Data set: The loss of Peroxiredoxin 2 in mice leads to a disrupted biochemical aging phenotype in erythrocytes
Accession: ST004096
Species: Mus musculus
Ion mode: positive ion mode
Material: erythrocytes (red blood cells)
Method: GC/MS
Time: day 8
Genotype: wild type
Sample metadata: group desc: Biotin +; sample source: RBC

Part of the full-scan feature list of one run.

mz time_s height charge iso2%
58.1 210 8.0e5 - -
116.1 210 6.7e5 - -
85.1 210 5.2e5 - -
158.1 210 4.6e5 - -
79.7 210 4.2e5 - -
191.2 210 3.9e5 - -
115.1 210 3.7e5 - -
190.1 210 3.4e5 - -
171.2 210 2.8e5 - -
98.7 210 4.8e5 - -
56.1 211 1.7e7 1 -
71.1 211 7.2e6 - -
70.1 211 2.2e6 - -
54.1 211 8.7e5 - -
111.9 211 5.1e5 - -
68.1 211 3.3e5 - -
113.1 211 4.4e6 - -
55.1 211 8.5e5 - -
112.3 211 6.4e5 - -
163.1 212 1.1e6 1 16
162.5 212 3.4e5 - -
151.1 212 2.8e5 - -
171.1 213 3.0e6 1 -
170.3 213 5.6e5 - -
78.0 213 3.4e5 - -
140.4 213 3.1e5 - -
156.3 213 1.3e6 - -
99.3 213 8.5e5 - -
140.9 213 6.8e5 - -
83.7 213 4.1e5 - -
73.0 214 1.0e8 1 3
144.1 214 8.4e7 1 4
158.1 214 3.1e7 1 3
59.1 214 1.2e7 1 3
102.1 214 5.3e6 1 5
70.1 214 5.2e6 - -
142.9 214 5.0e6 - -
100.1 214 4.4e6 - -
58.1 214 2.6e6 - -
86.1 214 2.5e6 - -
